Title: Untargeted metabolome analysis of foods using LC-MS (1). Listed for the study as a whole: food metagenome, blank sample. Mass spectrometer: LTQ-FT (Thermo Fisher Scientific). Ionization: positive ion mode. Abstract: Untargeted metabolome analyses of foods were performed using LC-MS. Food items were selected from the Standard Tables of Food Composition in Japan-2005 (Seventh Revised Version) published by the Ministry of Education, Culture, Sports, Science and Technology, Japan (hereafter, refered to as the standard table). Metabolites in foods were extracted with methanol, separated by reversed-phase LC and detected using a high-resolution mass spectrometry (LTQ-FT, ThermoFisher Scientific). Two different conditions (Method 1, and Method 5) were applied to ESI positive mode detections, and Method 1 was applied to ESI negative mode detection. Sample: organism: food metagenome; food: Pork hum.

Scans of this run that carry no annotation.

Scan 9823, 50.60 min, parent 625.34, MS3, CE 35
199.12[3]
369.28[2]
395.29[4]
413.25[3]
429.35[6]
506.32[4]
508.09[6]
524.39[6]
526.44[3]
581.29[6]
597.27[6]
607.46[100]

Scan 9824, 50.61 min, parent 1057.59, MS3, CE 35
348.84[18]
488.64[100]
537.45[33]
583.59[47]
668.51[16]
787.56[58]
908.45[25]

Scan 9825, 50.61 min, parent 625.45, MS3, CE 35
607.32[100]

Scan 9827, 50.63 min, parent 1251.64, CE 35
441.28[18]
595.82[79]
836.54[13]
878.39[39]
1061.18[35]
1104.04[100]
1113.54[81]
1134.35[34]

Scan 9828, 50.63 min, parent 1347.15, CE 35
362.27[13]
528.66[31]
673.22[13]
745.72[28]
788.64[48]
876.78[27]
889.66[15]
976.06[54]
994.57[31]
1069.06[16]
1121.39[41]
1135.44[87]
1245.04[44]
1265.52[67]
1313.83[64]
1317.42[100]
1318.39[28]
1323.26[93]

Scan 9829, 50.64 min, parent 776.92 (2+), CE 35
288.15[18]
317.17[15]
504.26[25]
635.15[23]
684.94[33]
685.56[26]
702.42[100]
738.59[39]
741.12[27]
758.29[28]
762.04[14]
830.55[29]
908.87[21]
923.81[23]
926.28[43]
934.89[44]
959.56[15]
1057.72[43]

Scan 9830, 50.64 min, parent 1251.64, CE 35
410.54[33]
544.50[24]
594.24[29]
876.60[13]
942.74[38]
985.40[63]
1019.89[26]
1092.76[14]
1112.85[31]
1155.33[14]
1161.35[30]
1194.18[100]
1208.71[25]
1209.42[62]
1216.91[69]
1224.34[27]
1232.54[17]
1234.68[15]

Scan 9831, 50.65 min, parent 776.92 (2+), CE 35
468.21[6]
475.26[30]
478.54[5]
496.40[58]
603.47[12]
702.39[78]
718.27[5]
761.05[5]
837.63[10]
903.38[4]
908.75[6]
950.51[7]
1057.56[100]
1058.45[8]
1078.58[88]
1079.64[7]
1091.08[7]
1304.56[4]

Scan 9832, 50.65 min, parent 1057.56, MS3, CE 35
424.83[8]
427.27[17]
452.78[8]
455.47[14]
548.82[7]
550.37[9]
555.53[8]
566.33[21]
583.50[99]
651.13[9]
714.41[8]
774.45[11]
809.68[12]
880.66[33]
890.60[14]
908.49[100]
1013.32[6]
1040.78[14]

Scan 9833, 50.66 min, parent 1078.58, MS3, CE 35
455.38[12]
543.41[10]
583.18[28]
666.41[18]
684.47[17]
738.48[9]
836.45[9]
880.50[32]
884.69[19]
963.43[21]
967.83[10]
977.85[12]
979.56[44]
981.33[14]
1043.63[47]
1050.70[68]
1060.57[100]
1061.81[9]

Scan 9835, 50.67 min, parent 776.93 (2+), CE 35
369.13[15]
475.41[25]
490.26[25]
496.30[14]
509.72[13]
578.24[16]
581.69[17]
583.32[12]
702.14[29]
703.93[35]
758.12[24]
759.55[13]
765.72[24]
812.49[13]
1001.82[14]
1057.68[100]
1078.78[93]
1133.92[37]

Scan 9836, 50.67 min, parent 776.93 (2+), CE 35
326.01[3]
475.32[29]
478.33[7]
496.25[55]
603.41[4]
678.84[4]
702.36[59]
716.53[6]
837.64[4]
908.63[3]
950.54[9]
983.14[3]
1057.56[100]
1058.63[7]
1078.62[78]
1156.68[8]
1255.72[3]
1304.69[5]

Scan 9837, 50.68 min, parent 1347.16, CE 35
875.56[55]
876.73[70]
1052.44[32]
1109.60[51]
1163.34[45]
1164.40[44]
1208.17[51]
1217.27[38]
1244.93[28]
1252.28[29]
1268.60[37]
1274.36[24]
1281.35[79]
1297.11[100]
1304.99[51]
1310.06[30]
1318.94[33]
1331.41[33]

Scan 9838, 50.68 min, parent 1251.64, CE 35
498.46[26]
589.54[32]
615.14[70]
797.71[21]
841.57[19]
948.07[90]
1091.93[22]
1120.82[21]
1150.08[19]
1188.54[85]
1202.40[12]
1214.73[82]
1216.42[8]
1218.97[35]
1234.60[100]

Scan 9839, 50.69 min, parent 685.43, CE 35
211.02[5]
245.19[5]
324.28[15]
342.12[4]
423.20[4]
427.25[6]
441.34[53]
455.29[27]
540.43[22]
568.32[100]
588.33[3]
667.52[13]

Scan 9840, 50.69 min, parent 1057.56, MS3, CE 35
409.75[5]
455.33[6]
514.30[9]
552.26[12]
566.51[9]
567.47[14]
577.54[8]
583.49[84]
584.37[8]
601.40[11]
650.59[8]
809.51[58]
811.37[12]
880.84[32]
908.55[100]
960.38[17]
970.97[6]
1040.80[11]

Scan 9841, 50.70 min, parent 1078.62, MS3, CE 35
512.39[11]
583.38[22]
648.44[9]
666.64[11]
682.54[14]
684.43[52]
765.44[20]
783.48[14]
849.78[6]
862.30[6]
865.02[7]
880.46[18]
963.75[6]
979.57[42]
1034.97[10]
1043.71[9]
1050.80[11]
1060.72[100]

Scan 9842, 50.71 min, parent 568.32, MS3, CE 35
182.94[3]
211.16[17]
217.33[3]
245.08[5]
313.17[2]
324.17[18]
340.16[2]
341.79[5]
358.08[5]
426.36[8]
427.28[12]
453.24[4]
455.36[96]
481.24[12]
540.39[100]
550.42[12]

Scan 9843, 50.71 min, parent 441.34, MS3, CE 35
183.12[18]
211.08[88]
231.15[44]
296.13[3]
324.22[100]
342.47[5]
354.39[6]
395.44[2]
423.29[15]

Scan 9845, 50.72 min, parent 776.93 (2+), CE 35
397.39[7]
475.53[12]
496.29[27]
679.86[9]
702.38[19]
750.94[6]
755.56[42]
765.79[9]
767.79[8]
841.83[7]
877.52[8]
915.08[18]
950.49[12]
952.41[20]
982.03[8]
1057.62[100]
1078.61[46]
1344.05[6]

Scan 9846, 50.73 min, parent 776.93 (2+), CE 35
298.20[3]
326.28[3]
397.24[7]
475.30[23]
478.36[12]
496.37[59]
583.21[6]
688.24[4]
702.39[55]
821.57[3]
908.25[3]
950.58[6]
1057.64[100]
1058.65[5]
1078.60[70]
1079.80[5]
1156.69[7]
1304.73[8]

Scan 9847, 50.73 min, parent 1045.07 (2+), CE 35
743.42[53]
744.45[14]
899.75[37]
943.04[19]
943.70[15]
953.50[15]
1136.65[18]
1203.60[13]
1346.71[100]
1347.75[44]
1556.83[26]
1669.91[24]
1936.15[20]
1970.81[47]
1976.47[13]
1989.32[48]
1993.58[13]
1999.41[18]

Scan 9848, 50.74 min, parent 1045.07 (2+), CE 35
743.44[40]
890.66[13]
899.49[18]
943.03[22]
1027.26[13]
1136.63[16]
1346.65[100]
1556.72[22]
1559.82[12]
1669.85[21]
1938.95[37]
1944.10[12]
1948.08[12]
1962.03[27]
1963.20[12]
1988.38[48]
1993.47[18]
1996.86[10]

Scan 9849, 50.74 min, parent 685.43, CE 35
211.13[5]
231.19[2]
245.12[5]
324.14[13]
342.19[6]
423.20[4]
440.71[3]
441.38[42]
454.36[3]
455.29[26]
540.43[15]
567.79[11]
568.39[100]
588.47[3]
667.51[18]

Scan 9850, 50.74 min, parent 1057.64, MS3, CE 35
386.15[11]
424.99[10]
427.37[6]
455.37[20]
472.40[10]
475.01[11]
494.30[12]
537.37[12]
538.32[28]
566.56[8]
583.17[71]
712.29[6]
795.50[7]
809.33[36]
811.62[6]
873.48[8]
880.44[9]
908.42[100]

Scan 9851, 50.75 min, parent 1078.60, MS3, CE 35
554.29[17]
583.37[10]
618.41[10]
654.23[11]
682.46[17]
684.25[23]
737.39[9]
783.55[16]
880.68[19]
910.17[12]
946.35[11]
961.95[9]
979.59[57]
1043.67[14]
1050.52[21]
1051.18[9]
1060.58[100]
1061.82[11]

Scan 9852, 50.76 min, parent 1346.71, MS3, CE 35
706.58[11]
791.65[10]
809.75[10]
922.56[10]
934.27[13]
983.57[14]
995.51[14]
1023.77[20]
1035.74[14]
1118.52[34]
1119.46[13]
1136.20[38]
1136.80[100]
1188.48[11]
1233.66[54]
1318.81[75]
1328.71[21]
1329.75[41]

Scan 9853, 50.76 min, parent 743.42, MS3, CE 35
293.67[12]
311.00[12]
324.31[16]
341.33[13]
383.37[13]
402.38[17]
406.77[19]
420.22[45]
435.19[15]
452.33[44]
515.65[27]
521.42[25]
522.21[16]
539.44[73]
679.37[21]
707.61[11]
725.50[100]
726.40[40]

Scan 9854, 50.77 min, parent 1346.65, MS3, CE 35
607.48[10]
706.24[11]
708.31[20]
774.33[14]
776.40[8]
869.49[13]
871.80[14]
995.71[11]
1108.99[10]
1119.70[8]
1136.63[43]
1205.82[8]
1233.68[44]
1302.72[16]
1310.76[13]
1311.74[9]
1318.79[14]
1328.67[100]

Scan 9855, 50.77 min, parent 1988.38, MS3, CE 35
1805.78[22]
1841.74[14]
1863.04[25]
1900.48[25]
1918.56[19]
1926.22[23]
1929.66[17]
1932.57[16]
1937.41[36]
1940.85[15]
1949.86[23]
1961.03[86]
1965.11[15]
1966.96[45]
1967.89[35]
1971.65[100]
1973.59[60]
1974.70[25]

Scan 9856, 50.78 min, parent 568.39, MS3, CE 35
183.02[3]
211.06[9]
324.16[22]
340.41[3]
358.03[3]
426.41[9]
427.30[7]
453.29[6]
454.11[5]
455.34[43]
481.14[13]
499.65[5]
540.46[100]
550.04[3]
550.66[6]

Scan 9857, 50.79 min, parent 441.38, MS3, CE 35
183.20[11]
211.15[98]
231.09[27]
294.32[6]
296.22[10]
309.93[2]
324.12[100]
344.39[3]
354.64[12]
395.31[4]
400.12[3]
423.27[10]

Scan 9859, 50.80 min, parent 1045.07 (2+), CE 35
743.47[64]
899.51[32]
934.34[24]
943.01[36]
943.65[17]
953.51[16]
1136.60[32]
1203.61[18]
1346.72[100]
1347.72[50]
1556.81[23]
1669.87[34]
1901.92[23]
1925.30[15]
1978.64[30]
1980.33[32]
1996.38[22]
1999.01[15]

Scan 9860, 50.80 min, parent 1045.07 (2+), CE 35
743.48[52]
899.54[32]
943.14[23]
1136.61[17]
1346.65[100]
1556.86[35]
1669.86[41]
1876.07[17]
1896.99[22]
1941.78[16]
1946.31[54]
1967.26[26]
1975.70[74]
1979.77[14]
1987.63[14]
1988.91[18]
1990.54[21]
1994.71[41]

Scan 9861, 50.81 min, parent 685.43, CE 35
211.05[5]
245.08[4]
324.19[12]
342.19[3]
423.23[4]
427.16[6]
441.31[45]
455.21[29]
540.34[17]
568.42[100]
588.35[3]
667.47[11]

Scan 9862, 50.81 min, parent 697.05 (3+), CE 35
664.89[13]
673.90[61]
674.58[28]
685.48[54]
743.48[31]
779.05[14]
835.53[38]
836.19[13]
899.76[100]
929.26[16]
934.38[34]
938.26[23]
943.31[53]
1892.25[29]
1952.32[26]
1978.11[14]
1996.26[20]
1997.46[19]

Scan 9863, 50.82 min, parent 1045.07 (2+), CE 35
743.41[51]
744.44[28]
891.56[15]
899.82[32]
934.82[25]
943.47[45]
944.26[16]
953.55[13]
1027.94[15]
1136.67[30]
1346.75[59]
1347.76[100]
1348.69[23]
1557.86[23]
1670.90[22]
1671.85[13]
1969.42[72]
1987.03[38]

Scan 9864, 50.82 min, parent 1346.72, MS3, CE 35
706.26[16]
978.60[15]
1079.34[9]
1096.77[10]
1101.59[12]
1114.74[10]
1119.59[12]
1136.59[100]
1189.59[10]
1215.39[19]
1233.52[81]
1247.77[20]
1285.61[12]
1301.44[18]
1302.70[24]
1318.71[69]
1328.98[68]
1329.86[9]

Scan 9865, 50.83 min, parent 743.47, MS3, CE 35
242.08[20]
298.37[15]
341.09[16]
381.22[22]
383.61[13]
407.11[12]
420.24[26]
452.34[57]
465.99[13]
494.36[16]
515.20[16]
521.43[33]
533.29[41]
539.42[53]
557.41[16]
707.55[15]
725.57[100]
726.78[13]

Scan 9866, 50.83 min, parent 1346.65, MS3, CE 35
534.57[9]
690.86[3]
891.33[16]
922.65[36]
929.56[11]
995.88[5]
1023.31[8]
1051.55[11]
1096.47[5]
1112.94[4]
1118.71[27]
1233.85[54]
1300.51[7]
1311.42[86]
1312.04[10]
1318.25[28]
1318.88[48]
1328.45[100]

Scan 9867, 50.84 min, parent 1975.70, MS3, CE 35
1777.83[12]
1890.30[12]
1904.16[13]
1908.89[36]
1920.66[15]
1937.63[35]
1945.86[100]
1949.68[44]
1952.10[12]
1955.17[24]
1957.08[13]
1960.46[36]
1962.51[39]
1964.10[49]
1965.54[48]
1967.82[27]
1970.07[12]
1972.36[22]

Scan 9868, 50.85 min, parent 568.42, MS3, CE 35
211.01[13]
324.23[32]
330.20[3]
340.44[3]
358.19[12]
426.45[2]
427.35[13]
453.31[3]
455.30[100]
471.42[9]
481.29[11]
540.33[65]
550.36[8]

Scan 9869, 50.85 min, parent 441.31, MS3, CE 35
183.17[8]
210.97[51]
231.28[32]
261.92[8]
324.25[100]
341.98[7]
344.14[8]

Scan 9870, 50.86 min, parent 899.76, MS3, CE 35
617.39[12]
712.56[18]
727.03[15]
729.49[28]
738.11[20]
778.94[32]
782.54[20]
785.60[34]
794.97[19]
831.23[18]
834.51[37]
835.61[42]
843.22[16]
849.86[15]
850.50[32]
881.81[100]
882.73[18]
885.80[23]

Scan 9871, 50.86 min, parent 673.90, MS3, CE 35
433.45[10]
552.75[13]
565.15[10]
594.33[6]
604.04[8]
608.54[26]
617.47[100]
618.26[10]
637.90[10]
641.40[18]
642.84[11]
643.82[8]
651.27[92]
655.95[10]
658.93[10]
659.76[33]
664.87[88]
665.75[19]

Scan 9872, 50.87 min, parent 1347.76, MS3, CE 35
607.08[19]
676.67[12]
693.57[15]
991.74[17]
1006.86[14]
1024.27[40]
1062.33[15]
1119.68[35]
1136.76[33]
1137.68[100]
1216.74[28]
1234.00[34]
1234.67[32]
1312.24[31]
1318.89[20]
1319.81[32]
1329.81[76]
1331.02[22]

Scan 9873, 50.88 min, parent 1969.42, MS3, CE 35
1873.64[59]
1881.19[86]
1883.58[50]
1900.43[16]
1915.46[23]
1937.25[16]
1940.91[17]
1944.40[39]
1949.22[27]
1950.64[38]
1954.96[35]
1957.41[29]
1960.28[21]
1963.13[14]
1964.01[94]
1964.97[36]
1965.97[93]
1967.18[100]

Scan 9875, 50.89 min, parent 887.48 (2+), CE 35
678.10[21]
742.18[39]
743.44[73]
744.49[23]
776.79[12]
780.36[9]
785.69[72]
821.51[20]
869.71[12]
953.60[14]
1031.52[100]
1032.56[42]
1241.79[14]
1242.77[11]
1354.65[27]
1355.63[18]
1482.80[12]
1483.83[9]

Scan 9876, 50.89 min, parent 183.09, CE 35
128.93[9]
146.89[43]
164.92[100]

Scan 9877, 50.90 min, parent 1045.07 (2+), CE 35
743.49[16]
744.46[12]
899.45[12]
943.13[19]
1346.75[41]
1347.82[10]
1835.24[9]
1859.78[24]
1935.40[11]
1942.62[11]
1950.59[9]
1951.52[42]
1955.80[100]
1960.07[9]
1979.29[30]
1980.69[10]
1982.61[18]
1988.78[71]

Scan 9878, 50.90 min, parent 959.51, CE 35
300.03[14]
601.58[12]
614.87[12]
629.25[7]
666.58[27]
708.48[11]
802.83[34]
810.78[20]
828.20[19]
888.84[66]
895.50[10]
898.49[100]
904.05[17]
916.38[74]
929.08[21]
941.06[10]
944.89[38]
946.24[16]

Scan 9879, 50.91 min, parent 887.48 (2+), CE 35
677.92[13]
715.94[7]
741.99[30]
743.43[62]
767.91[6]
776.89[10]
780.47[7]
785.41[34]
786.48[7]
817.89[6]
821.49[13]
869.66[15]
1031.65[100]
1066.62[5]
1203.54[8]
1241.71[20]
1354.74[37]
1482.81[35]

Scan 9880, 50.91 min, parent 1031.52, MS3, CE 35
607.55[10]
661.52[4]
678.69[4]
706.72[4]
708.37[19]
793.42[7]
803.57[9]
804.45[11]
805.54[4]
821.44[100]
901.36[5]
914.76[4]
918.64[34]
932.65[6]
996.62[7]
1003.65[29]
1013.64[24]
1014.55[21]

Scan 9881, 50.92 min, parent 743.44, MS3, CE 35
292.29[18]
295.38[9]
324.30[12]
402.25[18]
403.36[12]
420.20[22]
434.23[11]
452.37[34]
521.46[63]
522.07[11]
533.38[9]
539.27[66]
579.39[19]
656.40[11]
707.66[10]
708.53[13]
725.43[100]
726.47[27]

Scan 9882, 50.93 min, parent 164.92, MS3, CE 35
68.88[3]
111.28[2]
128.87[16]
146.92[100]

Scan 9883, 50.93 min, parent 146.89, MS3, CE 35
68.85[100]
110.82[5]
128.92[46]

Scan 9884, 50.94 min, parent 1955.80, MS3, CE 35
1834.97[16]
1844.05[6]
1882.53[5]
1892.65[5]
1901.62[6]
1903.63[5]
1905.03[18]
1912.82[4]
1921.93[95]
1926.01[10]
1929.92[10]
1935.80[20]
1941.61[9]
1945.68[100]
1946.40[25]
1950.10[9]
1953.36[13]
1956.17[64]

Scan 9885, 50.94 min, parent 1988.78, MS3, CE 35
1897.32[39]
1903.14[40]
1911.76[36]
1927.83[26]
1930.46[36]
1931.29[54]
1934.48[100]
1944.59[39]
1956.27[31]
1960.81[73]
1962.85[77]
1964.86[44]
1968.69[34]
1971.24[79]
1975.59[85]
1977.20[68]
1983.39[33]
1986.46[62]

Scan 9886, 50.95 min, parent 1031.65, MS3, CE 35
323.52[4]
550.20[6]
607.34[4]
667.58[6]
690.30[10]
706.37[9]
708.36[4]
803.36[15]
804.61[4]
817.45[3]
821.39[100]
901.63[4]
916.80[10]
918.58[12]
996.56[6]
1003.57[14]
1013.48[16]
1014.59[8]

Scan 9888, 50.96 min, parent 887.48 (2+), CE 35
420.29[4]
677.92[11]
741.94[17]
743.44[67]
767.45[8]
776.74[12]
780.55[4]
785.49[37]
821.45[9]
829.77[7]
869.74[8]
1031.56[100]
1066.72[4]
1203.64[5]
1241.23[4]
1241.84[18]
1354.67[26]
1482.84[19]

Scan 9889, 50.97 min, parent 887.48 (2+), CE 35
678.10[15]
725.41[8]
742.09[43]
743.46[73]
744.49[18]
777.16[10]
780.45[7]
785.70[47]
821.66[14]
869.82[11]
953.56[10]
1031.50[100]
1032.50[41]
1241.78[24]
1354.69[22]
1355.70[14]
1482.87[18]
1483.60[8]

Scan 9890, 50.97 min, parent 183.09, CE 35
128.97[10]
146.92[47]
164.91[100]

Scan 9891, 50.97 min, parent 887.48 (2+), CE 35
743.21[100]
744.56[57]
777.19[34]
785.85[81]
786.52[24]
821.43[21]
822.43[13]
869.88[15]
1031.56[87]
1032.59[88]
1033.53[27]
1205.04[14]
1241.66[13]
1242.63[23]
1354.83[16]
1355.78[27]
1356.76[15]
1483.82[20]

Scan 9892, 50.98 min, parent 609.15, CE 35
306.95[19]
344.82[49]
373.04[18]
425.23[20]
446.33[22]
459.36[43]
464.42[28]
492.06[62]
495.43[75]
521.31[26]
526.56[34]
549.18[39]
564.32[51]
567.37[20]
573.03[54]
591.25[99]
592.51[38]
600.13[100]

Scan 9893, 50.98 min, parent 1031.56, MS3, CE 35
330.02[4]
542.64[3]
672.09[3]
678.47[5]
706.46[11]
716.29[3]
734.48[3]
803.58[4]
804.69[3]
821.53[100]
889.55[3]
901.70[6]
918.81[29]
945.79[7]
996.83[3]
1003.57[14]
1013.92[11]
1014.73[14]

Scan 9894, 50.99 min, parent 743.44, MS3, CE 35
211.22[22]
324.23[21]
402.27[68]
424.38[38]
434.16[23]
435.23[21]
442.56[18]
452.45[59]
492.08[15]
504.66[22]
515.31[24]
521.48[36]
533.16[23]
539.36[100]
697.72[29]
707.59[21]
725.84[41]
726.68[32]

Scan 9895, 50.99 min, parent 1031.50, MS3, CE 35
570.79[6]
590.36[2]
691.47[43]
694.56[5]
706.13[12]
708.59[16]
737.65[10]
763.07[5]
781.73[16]
804.70[20]
821.40[100]
846.19[4]
918.53[9]
996.22[8]
1003.40[32]
1013.45[12]
1014.51[73]
1015.26[10]

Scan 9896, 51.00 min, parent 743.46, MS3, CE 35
292.41[9]
324.40[11]
338.11[12]
339.24[12]
341.27[15]
349.13[13]
402.21[19]
406.85[14]
424.17[10]
452.28[76]
466.48[15]
515.35[22]
521.23[25]
533.45[52]
539.44[76]
595.51[22]
707.56[12]
725.61[100]

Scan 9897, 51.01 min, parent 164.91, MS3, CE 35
128.95[30]
146.90[100]

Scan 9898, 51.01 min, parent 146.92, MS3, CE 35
68.91[100]
80.98[32]
110.84[10]
128.99[25]

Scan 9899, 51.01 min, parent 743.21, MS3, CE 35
216.98[16]
296.51[18]
329.29[35]
330.72[27]
383.30[25]
451.84[27]
494.55[16]
521.40[21]
533.22[80]
539.49[100]
557.62[32]
628.45[47]
662.42[23]
670.97[28]
685.56[21]
710.91[25]
725.46[58]
728.50[30]

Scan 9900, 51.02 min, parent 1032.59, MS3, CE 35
286.58[9]
444.47[7]
539.42[4]
570.25[6]
689.46[6]
707.59[9]
708.56[13]
709.36[18]
765.03[7]
804.49[12]
821.82[29]
822.62[100]
888.93[9]
890.68[6]
919.54[32]
997.39[15]
1003.78[7]
1004.82[5]

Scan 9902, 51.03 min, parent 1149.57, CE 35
332.97[8]
402.77[6]
593.60[13]
802.67[19]
823.24[29]
830.75[18]
846.75[56]
862.47[19]
886.30[12]
895.96[15]
916.41[54]
927.98[100]
949.53[28]
1019.42[16]
1024.66[7]
1122.13[55]

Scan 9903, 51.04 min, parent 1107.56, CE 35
497.42[46]
513.36[31]
615.10[23]
721.27[35]
734.99[64]
891.96[30]
894.46[38]
905.69[21]
955.28[40]
977.57[32]
1004.11[100]
1033.58[41]
1036.68[42]
1056.26[46]
1062.59[38]
1077.54[47]
1086.06[24]
1086.73[95]
